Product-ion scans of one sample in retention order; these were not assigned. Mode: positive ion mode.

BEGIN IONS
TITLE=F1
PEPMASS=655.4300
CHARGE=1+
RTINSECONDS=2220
637.636 100
597.643 62
599.542 42
638.580 28
636.567 26
595.620 22
570.474 21
596.576 17
598.594 17
483.591 15
484.550 14
609.599 13
466.528 12
535.638 12
542.927 11
463.517 11
611.730 10
399.434 10
591.702 10
543.659 10
583.805 10
370.220 10
505.458 9
449.493 8
385.340 8
569.624 8
563.627 8
581.487 8
END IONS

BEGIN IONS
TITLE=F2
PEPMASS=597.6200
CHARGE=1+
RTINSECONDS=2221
91.054 100
105.033 14
299.313 8
111.044 6
298.310 4
300.316 4
END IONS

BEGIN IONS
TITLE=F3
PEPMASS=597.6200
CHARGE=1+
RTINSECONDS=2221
299.374 100
579.516 58
489.425 22
505.398 18
487.389 13
251.137 6
580.525 6
475.378 5
541.473 5
383.270 4
341.204 4
578.887 4
201.149 3
END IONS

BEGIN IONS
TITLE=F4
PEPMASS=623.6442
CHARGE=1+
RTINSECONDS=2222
312.325 100
455.197 8
313.325 8
563.461 8
511.261 5
358.240 3
123.041 3
255.120 3
END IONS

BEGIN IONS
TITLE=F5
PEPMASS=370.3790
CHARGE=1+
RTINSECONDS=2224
353.318 100
328.979 68
244.295 38
310.279 33
296.307 26
334.361 24
195.011 19
338.383 18
124.134 18
311.351 18
325.362 12
312.688 11
109.148 9
295.106 8
354.249 8
221.262 7
339.705 6
362.342 6
112.139 6
336.164 6
202.242 6
152.195 5
162.194 5
142.951 5
102.136 5
327.822 4
125.122 4
END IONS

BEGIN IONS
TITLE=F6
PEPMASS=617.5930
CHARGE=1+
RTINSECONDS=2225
320.331 100
599.578 98
600.531 91
505.472 61
561.621 43
559.575 33
283.302 33
199.215 30
557.630 13
463.538 12
487.411 11
582.436 11
506.217 10
609.083 9
255.317 9
478.664 9
504.579 8
515.513 7
227.206 7
477.551 7
541.423 7
581.591 7
555.608 7
560.505 6
256.280 6
546.449 6
571.694 6
501.459 5
END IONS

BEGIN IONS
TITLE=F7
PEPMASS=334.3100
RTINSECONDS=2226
316.327 100
250.241 14
204.212 13
317.345 11
234.228 11
291.125 10
206.248 10
165.205 10
260.284 10
274.339 8
193.240 7
248.262 6
236.066 6
222.271 6
169.159 6
121.164 5
133.170 5
292.109 4
299.350 4
187.178 4
121.934 4
214.247 4
277.171 4
80.993 3
END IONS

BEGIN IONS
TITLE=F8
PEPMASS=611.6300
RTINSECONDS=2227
356.070 100
355.069 74
221.083 21
285.008 16
357.066 15
299.062 14
239.094 13
149.044 12
416.038 11
281.050 10
300.061 9
222.083 9
286.008 8
415.036 7
401.985 7
240.094 6
555.310 6
419.996 6
282.050 5
490.057 5
167.056 5
551.430 5
479.375 5
418.995 4
417.030 3
326.811 3
END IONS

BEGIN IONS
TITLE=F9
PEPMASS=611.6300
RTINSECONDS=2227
356.059 100
355.064 77
313.316 54
357.043 38
312.333 28
593.466 24
314.333 19
555.250 18
551.492 14
594.465 12
553.560 8
371.243 7
578.303 7
556.433 6
372.144 5
282.237 5
281.084 5
537.529 4
597.703 4
221.155 4
579.393 3
268.062 3
END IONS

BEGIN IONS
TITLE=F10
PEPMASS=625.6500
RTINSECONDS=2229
565.479 100
493.421 39
551.460 35
435.384 10
195.100 6
439.418 6
602.569 5
239.112 5
421.684 4
458.053 4
605.609 4
428.270 4
587.446 4
130.133 3
END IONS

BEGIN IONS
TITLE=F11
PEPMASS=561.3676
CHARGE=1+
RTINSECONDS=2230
363.171 100
307.108 35
419.233 15
140.143 10
421.401 4
251.046 4
373.306 3
END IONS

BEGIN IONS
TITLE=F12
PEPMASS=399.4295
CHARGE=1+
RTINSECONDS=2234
299.188 100
381.416 68
255.188 24
339.370 16
273.235 14
343.334 14
199.078 13
382.440 11
325.375 6
287.249 5
300.228 5
355.338 5
189.208 5
229.238 5
329.399 4
231.174 4
363.379 4
315.264 4
259.234 4
367.414 3
149.065 3
371.456 3
END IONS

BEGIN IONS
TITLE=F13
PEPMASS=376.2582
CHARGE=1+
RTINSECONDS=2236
358.418 100
207.102 39
263.141 30
293.244 29
208.149 22
264.200 21
320.286 18
302.269 12
319.305 10
316.355 9
123.095 8
346.414 7
151.156 6
292.321 6
193.241 6
348.408 6
294.328 5
209.100 5
183.232 4
111.148 4
340.164 3
97.104 3
138.963 3
END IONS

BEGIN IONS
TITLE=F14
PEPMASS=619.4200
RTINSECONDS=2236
601.519 100
559.606 73
561.577 35
602.502 32
507.576 31
563.215 24
583.651 21
506.689 11
545.599 11
461.475 11
534.412 11
573.636 10
575.613 9
531.570 9
503.778 9
585.620 8
587.466 8
281.246 7
309.357 7
295.265 6
459.467 6
560.438 6
487.551 6
523.639 6
501.481 5
604.766 5
497.354 5
505.455 5
END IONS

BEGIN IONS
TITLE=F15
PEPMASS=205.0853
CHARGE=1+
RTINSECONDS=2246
149.143 100
163.079 99
135.141 86
187.157 43
109.147 35
95.078 25
145.166 22
161.194 18
188.093 18
159.052 13
84.071 12
177.132 9
111.107 8
150.187 8
105.116 7
146.990 5
169.100 5
END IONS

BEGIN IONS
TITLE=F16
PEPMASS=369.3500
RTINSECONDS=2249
351.411 100
243.186 33
175.163 12
257.256 10
203.180 8
161.156 8
215.196 7
163.139 7
313.316 7
273.309 6
189.183 6
229.209 6
233.251 6
149.108 6
217.193 6
341.393 6
247.259 5
245.295 5
219.278 4
285.349 4
340.370 4
299.373 4
267.255 4
309.323 4
201.160 3
327.235 3
END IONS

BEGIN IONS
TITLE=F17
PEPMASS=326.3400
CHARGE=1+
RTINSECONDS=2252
284.346 100
298.323 83
267.291 28
266.216 21
268.218 16
242.199 15
244.271 12
285.177 11
138.115 10
269.242 9
111.101 9
128.119 8
137.117 7
221.226 7
132.099 6
181.199 6
99.132 6
291.218 6
183.155 6
126.152 6
263.279 5
239.158 5
240.264 5
296.273 5
194.230 5
200.198 5
211.185 4
265.289 4
END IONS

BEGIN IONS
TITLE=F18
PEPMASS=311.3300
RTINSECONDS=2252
294.321 100
255.184 85
149.185 84
157.121 83
197.167 67
212.143 62
221.232 58
237.289 57
209.257 56
169.198 50
199.211 32
219.843 32
185.872 31
275.299 30
223.267 28
143.090 22
81.110 19
END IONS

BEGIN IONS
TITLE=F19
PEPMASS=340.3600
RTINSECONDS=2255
312.359 100
322.301 43
242.251 27
323.334 26
296.231 15
307.325 12
310.313 6
289.353 6
85.070 5
282.348 5
256.289 5
298.373 3
END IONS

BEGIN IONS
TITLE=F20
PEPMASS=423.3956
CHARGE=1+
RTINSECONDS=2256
140.126 100
405.453 48
367.352 29
406.401 13
255.236 7
377.467 6
363.361 5
387.451 4
108.105 4
137.141 3
END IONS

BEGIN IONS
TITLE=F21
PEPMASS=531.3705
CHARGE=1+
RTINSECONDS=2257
513.510 100
475.360 16
457.474 10
473.492 6
512.593 6
514.562 4
474.509 4
471.445 3
END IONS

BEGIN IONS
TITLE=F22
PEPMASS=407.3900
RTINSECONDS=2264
389.374 100
349.356 31
371.458 14
151.090 8
123.084 8
351.298 8
109.054 7
365.411 6
239.200 6
137.076 6
347.356 6
165.094 6
295.231 5
323.356 5
179.096 4
193.153 4
390.280 4
281.316 4
263.201 4
305.313 4
361.414 4
309.296 4
337.295 4
267.242 3
95.085 3
331.403 3
319.356 3
END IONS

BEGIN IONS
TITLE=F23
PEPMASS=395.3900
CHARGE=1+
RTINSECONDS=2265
377.399 100
339.304 30
359.357 20
191.162 11
351.349 10
378.357 9
151.106 9
309.331 8
123.073 8
337.384 8
335.335 8
109.115 8
233.209 7
165.107 6
125.057 5
111.064 5
97.068 5
95.059 5
137.131 5
193.228 4
311.297 4
179.089 4
149.104 4
267.285 4
177.161 4
293.353 4
307.338 3
275.306 3
END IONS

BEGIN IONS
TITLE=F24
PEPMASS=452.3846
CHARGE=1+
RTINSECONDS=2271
405.473 100
434.512 91
435.414 41
396.353 13
140.139 11
392.449 9
317.296 8
406.421 8
379.388 8
394.442 6
395.406 6
416.494 6
378.398 6
186.131 5
417.399 4
168.147 4
410.487 4
169.126 4
338.199 4
393.384 4
377.460 3
END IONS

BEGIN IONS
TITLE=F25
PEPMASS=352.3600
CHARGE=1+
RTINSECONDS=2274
334.345 100
226.201 64
254.238 60
268.249 57
212.193 57
240.229 54
282.315 49
296.288 48
198.171 45
184.105 31
170.131 24
97.112 21
310.296 20
111.095 17
125.152 11
335.267 9
316.298 6
142.130 6
180.123 5
128.039 5
269.037 5
294.278 5
84.115 5
139.070 4
213.011 4
123.138 4
208.223 4
324.392 4
END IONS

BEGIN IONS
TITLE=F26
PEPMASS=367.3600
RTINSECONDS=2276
349.405 100
331.346 29
311.352 14
123.127 11
137.100 10
191.200 10
283.347 10
149.120 10
255.220 10
269.277 9
111.080 8
336.330 7
297.301 7
109.066 7
241.271 7
125.130 7
240.235 7
163.144 6
205.207 6
212.266 6
227.165 6
226.182 5
151.132 5
95.117 5
139.169 4
165.193 4
157.118 4
97.074 4
END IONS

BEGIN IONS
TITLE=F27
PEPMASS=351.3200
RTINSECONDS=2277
333.373 100
315.345 13
109.119 10
267.335 9
305.356 9
123.071 8
151.126 7
165.203 7
207.220 7
225.227 7
137.124 6
193.193 6
179.170 6
111.126 6
293.271 5
253.319 5
125.143 5
97.103 5
309.328 4
221.277 4
239.292 4
281.345 4
183.180 4
277.190 4
211.192 3
334.403 3
END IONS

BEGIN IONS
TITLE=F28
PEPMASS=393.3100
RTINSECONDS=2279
309.267 100
365.352 78
375.398 26
376.314 23
337.309 12
335.369 9
309.904 8
281.238 5
307.291 4
253.252 3
109.147 3
END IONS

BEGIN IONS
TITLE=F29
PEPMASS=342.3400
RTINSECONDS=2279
298.362 100
311.346 74
324.352 65
312.373 31
325.328 12
286.313 5
270.313 3
299.235 3
END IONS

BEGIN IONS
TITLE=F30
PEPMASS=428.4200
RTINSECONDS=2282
410.417 100
300.344 41
372.386 34
328.356 34
411.369 30
341.073 20
318.922 13
270.227 9
302.305 8
370.417 8
217.124 7
218.188 7
398.333 6
386.471 6
392.485 6
393.439 5
371.431 5
354.376 5
269.279 5
358.337 5
373.250 5
129.116 4
344.275 4
315.376 4
232.246 4
343.262 4
340.413 4
316.307 3
END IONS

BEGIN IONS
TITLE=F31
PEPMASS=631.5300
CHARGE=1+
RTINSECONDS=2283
631.533 100
519.407 13
364.281 5
518.403 5
476.404 3
365.284 3
477.407 2
432.339 1
433.342 1
475.400 1
322.233 1
END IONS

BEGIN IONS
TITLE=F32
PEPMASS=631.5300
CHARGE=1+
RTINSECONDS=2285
519.466 100
518.504 46
364.321 12
476.445 11
613.438 8
365.294 7
545.533 6
477.457 6
520.173 5
432.369 5
433.438 4
517.585 3
END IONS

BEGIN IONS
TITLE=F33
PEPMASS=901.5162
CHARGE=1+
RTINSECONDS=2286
641.661 100
575.596 44
883.759 40
716.841 27
788.844 22
841.688 18
816.645 17
865.677 13
843.904 13
781.798 11
884.702 10
882.908 10
842.841 9
747.677 8
857.646 7
866.997 7
545.460 7
828.189 6
856.300 6
789.852 5
759.726 5
723.663 5
743.769 5
796.557 5
643.112 5
797.526 5
601.544 5
753.721 5
END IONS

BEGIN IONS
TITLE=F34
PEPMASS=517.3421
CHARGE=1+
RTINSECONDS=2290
461.323 100
499.535 12
405.325 11
459.426 11
403.316 8
500.471 5
431.425 4
END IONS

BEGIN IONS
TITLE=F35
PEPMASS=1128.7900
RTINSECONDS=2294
255.232 100
1111.839 30
227.230 14
387.373 5
359.399 3
END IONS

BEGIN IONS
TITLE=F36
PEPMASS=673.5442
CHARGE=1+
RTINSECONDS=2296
476.495 100
617.457 50
561.542 32
613.631 29
502.502 13
614.621 8
655.609 8
364.317 8
599.518 5
518.521 5
END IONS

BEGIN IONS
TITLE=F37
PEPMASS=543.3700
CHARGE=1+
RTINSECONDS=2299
487.371 100
525.542 67
524.739 38
483.094 14
485.491 11
431.499 11
526.442 11
486.515 10
500.475 7
508.568 7
337.287 7
498.545 6
496.569 6
291.356 5
488.280 5
499.412 4
457.503 4
484.232 4
507.601 4
469.395 4
454.697 4
497.573 3
421.513 3
426.656 3
END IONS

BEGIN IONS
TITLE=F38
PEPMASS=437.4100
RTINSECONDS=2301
138.153 100
419.443 51
153.119 22
391.465 9
381.355 6
121.102 6
401.424 5
418.701 5
420.445 5
END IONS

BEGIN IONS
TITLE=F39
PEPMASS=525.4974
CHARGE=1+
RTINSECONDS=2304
507.451 100
469.454 44
508.420 30
465.385 25
255.133 23
489.408 10
297.297 9
509.046 9
468.687 8
480.767 7
339.183 7
466.921 7
479.577 7
385.344 7
483.462 6
393.354 6
435.486 5
495.562 5
470.440 5
490.581 5
309.282 5
493.551 5
409.408 4
269.288 4
197.130 4
441.419 4
423.353 4
413.216 4
END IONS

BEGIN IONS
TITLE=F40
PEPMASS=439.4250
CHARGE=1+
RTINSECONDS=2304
183.137 100
421.462 55
138.103 50
379.452 39
312.313 23
156.135 23
284.345 21
383.361 16
365.386 12
422.412 10
424.483 9
121.100 7
183.803 7
139.036 6
168.135 5
403.495 5
411.445 4
393.436 4
381.331 4
126.125 4
407.425 4
313.246 4
169.166 3
285.300 3
END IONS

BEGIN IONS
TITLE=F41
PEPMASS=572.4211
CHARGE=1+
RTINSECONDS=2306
514.464 100
554.591 71
485.438 29
553.583 24
515.426 20
516.399 15
555.567 14
513.838 10
536.559 9
563.288 8
460.468 7
484.781 6
512.560 6
487.462 5
537.586 5
385.443 4
498.536 4
459.399 3
526.593 3
372.429 3
END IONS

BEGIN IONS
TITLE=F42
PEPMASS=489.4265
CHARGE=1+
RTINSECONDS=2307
471.431 100
433.285 37
472.408 26
431.469 14
429.389 10
432.347 7
453.460 7
445.443 7
367.273 6
443.495 5
405.321 5
447.490 5
401.146 5
363.363 5
349.127 4
427.457 4
387.368 4
345.351 3
461.514 3
END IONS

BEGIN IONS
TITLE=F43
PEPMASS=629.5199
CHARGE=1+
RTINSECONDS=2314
629.520 100
517.396 37
431.336 19
543.460 9
475.398 7
471.265 4
527.327 3
461.334 3
487.398 3
363.273 2
184.073 2
614.498 2
415.202 1
END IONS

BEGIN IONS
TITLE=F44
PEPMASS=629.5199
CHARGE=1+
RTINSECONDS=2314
517.498 100
431.416 21
543.562 15
527.405 9
487.572 8
461.410 6
475.488 5
364.337 4
END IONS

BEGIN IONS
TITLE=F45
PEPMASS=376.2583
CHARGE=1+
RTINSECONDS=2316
358.420 100
207.140 16
293.215 15
302.287 14
359.319 14
208.184 10
263.305 9
123.163 9
320.393 9
264.299 8
194.202 7
319.321 5
138.174 5
249.237 5
334.288 4
165.148 4
292.293 4
231.259 4
137.132 4
316.254 3
246.287 3
END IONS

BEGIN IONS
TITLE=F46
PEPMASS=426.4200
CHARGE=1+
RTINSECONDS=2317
370.352 100
408.483 100
409.452 74
369.360 22
366.425 21
127.091 21
380.462 13
267.290 12
300.341 12
183.176 9
396.468 9
144.147 8
354.390 7
407.852 6
211.228 6
371.196 5
384.394 5
258.263 4
257.300 4
314.338 3
367.374 3
390.467 3
END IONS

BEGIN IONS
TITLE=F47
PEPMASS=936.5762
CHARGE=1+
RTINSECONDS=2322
823.782 100
824.740 96
851.621 95
918.804 83
919.776 63
878.658 62
849.862 60
831.603 59
876.715 57
875.933 52
918.122 44
676.531 42
816.672 40
673.685 37
553.344 33
873.888 31
716.710 31
877.401 30
654.288 28
838.740 28
852.313 27
822.733 25
794.795 25
584.415 24
307.320 23
821.662 23
847.565 22
818.776 22
END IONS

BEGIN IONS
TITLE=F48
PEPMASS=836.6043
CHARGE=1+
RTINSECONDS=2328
227.175 100
777.628 16
819.741 11
818.623 8
651.724 6
734.551 5
759.659 4
706.596 3
283.264 3
END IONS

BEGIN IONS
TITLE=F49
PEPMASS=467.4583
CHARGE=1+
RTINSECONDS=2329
449.488 100
420.499 77
411.332 43
450.450 30
345.339 17
448.526 15
394.412 13
407.396 11
431.461 8
409.355 7
365.441 7
425.518 5
239.283 5
383.390 5
123.141 4
422.463 4
435.508 4
323.397 4
172.224 4
369.309 3
353.309 3
367.405 3
423.511 3
363.395 3
END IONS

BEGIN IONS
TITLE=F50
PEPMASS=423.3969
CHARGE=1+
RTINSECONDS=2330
367.307 100
405.414 46
423.391 12
377.397 9
387.426 7
406.345 5
137.092 4
363.325 4
151.056 3
404.467 3
123.110 3
END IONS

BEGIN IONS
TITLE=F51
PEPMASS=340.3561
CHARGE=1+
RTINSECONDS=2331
282.310 100
284.297 89
322.277 47
267.270 42
74.106 32
296.326 22
242.243 16
323.227 9
308.358 8
304.348 8
256.290 8
312.384 7
283.202 7
298.317 6
280.336 5
123.078 5
266.260 5
294.308 5
97.100 4
153.150 4
83.060 4
111.140 3
140.111 3
END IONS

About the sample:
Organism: Homo sapiens
MS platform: LTQ Orbitrap Velos
Study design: Lipidomics of primary human airway epithelial cells infected with icMERS-CoV or mock-infected, sampled over a 0-48 h time course. The study asks how the host lipid profile changes during coronavirus infection.
Preparation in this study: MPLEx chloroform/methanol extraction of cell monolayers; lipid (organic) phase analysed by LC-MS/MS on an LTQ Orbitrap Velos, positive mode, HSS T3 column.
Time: 0 h
Treatment: mock infection
Material: primary human airway epithelial cells
Method: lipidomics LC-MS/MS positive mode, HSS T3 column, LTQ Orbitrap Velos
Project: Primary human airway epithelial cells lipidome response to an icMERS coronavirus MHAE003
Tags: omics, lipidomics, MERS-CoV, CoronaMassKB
